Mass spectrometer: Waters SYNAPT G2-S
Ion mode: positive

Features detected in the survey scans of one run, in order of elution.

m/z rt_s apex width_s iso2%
119.0353 270 1.8e4 29 -
110.0350 270 1.7e4 37 -
802.2447 270 2.2e3 69 -
212.9574 270 1.7e3 24 -
800.2459 274 6.3e3 111 -
159.0277 274 3.9e3 33 -
120.0193 274 2.5e3 29 -
235.0133 274 1.7e3 25 -
799.2450 278 7.3e3 115 -
160.0757 278 5.8e3 21 -
175.0017 283 5.7e3 37 8
311.0391 283 3.5e3 33 -
209.1724 283 1.7e3 262 -
240.1018 286 8.6e4 20 1
260.1853 286 4.3e3 42 -
596.2984 286 1.7e3 90 -
126.0663 286 1.7e3 15 -
332.2428 291 1.7e3 28 -
832.2377 298 1.5e4 160 69
687.1989 298 3.8e3 250 -
338.0494 298 3.6e3 20 -
391.2830 298 2.4e3 25 -
497.0581 298 1.9e3 20 -
341.0171 298 1.8e3 126 -
336.0521 298 1.7e3 20 -
684.2004 303 1.6e4 263 -
446.0517 303 4.4e3 20 -
444.0553 303 3.8e3 20 -
448.0496 303 2.9e3 20 -
340.0467 303 2.6e3 20 -
499.0550 303 2.5e3 20 -
501.0525 303 2.1e3 20 -
391.0523 303 2.0e3 20 -
393.0498 303 1.8e3 17 -
758.2188 306 2.2e4 177 59
377.1446 306 2.5e3 33 -
688.1979 311 1.8e3 192 -
208.1695 315 8.8e3 287 -
234.9626 319 2.4e3 24 -
320.1174 319 1.6e3 20 -
334.1319 319 1.5e3 25 -
304.2994 323 1.5e4 294 -
316.2117 323 2.7e3 37 -
284.3307 323 2.4e3 270 -
175.0015 323 1.6e3 28 -
305.1062 331 1.7e3 24 -
112.8960 331 1.6e3 62 -
246.1697 343 2.2e4 24 2
800.2466 348 5.2e3 72 -
316.1031 348 3.6e3 20 -
354.0588 348 2.5e3 20 -
338.0855 348 2.3e3 20 -
304.2113 348 2.2e3 28 -
230.2478 348 2.2e3 89 -
187.0962 348 1.8e3 33 -
210.0555 348 1.7e3 20 -
355.2625 351 2.5e4 32 4
373.2729 351 1.2e4 32 3
426.3198 351 5.6e3 28 -
447.2491 351 3.4e3 28 -
639.2909 351 2.2e3 37 18
431.2751 351 2.1e3 32 -
751.2310 355 1.7e3 52 -
309.2169 355 1.5e3 82 -
385.2728 360 5.6e3 20 -
721.5040 360 2.8e3 45 -
302.1958 360 2.6e3 28 -
802.2444 360 2.4e3 72 -
173.1295 360 1.9e3 28 -
290.1597 363 2.9e4 20 -
361.2732 363 2.8e4 17 -
659.2560 363 6.8e3 17 23
570.2808 363 6.8e3 21 14
546.2810 363 6.6e3 21 8
621.3009 363 4.3e3 21 -
643.2848 363 4.0e3 25 20
697.2114 363 2.6e3 12 -
269.2265 363 2.4e3 21 -
681.2388 363 2.0e3 17 -
608.2365 363 1.7e3 20 -
584.2352 363 1.6e3 17 -
146.1179 363 1.6e3 17 -
229.1545 363 1.5e3 49 -
603.2911 368 6.4e3 25 -
295.1218 368 6.4e3 20 -
251.1328 368 5.9e3 20 -
363.2873 368 3.0e3 24 -
152.0570 368 2.2e3 17 -
281.1063 372 4.4e4 17 -
237.1167 372 2.9e4 17 5
799.2455 372 6.7e3 72 -
178.0435 372 5.9e3 17 -
801.2446 372 4.0e3 72 -
526.3121 372 3.6e3 17 -
118.0864 372 3.1e3 85 -
337.2734 372 2.1e3 20 -
134.1176 372 1.9e3 98 -
137.0463 376 9.7e5 20 -
269.0878 376 2.5e4 20 -
583.3220 376 2.3e4 15 -
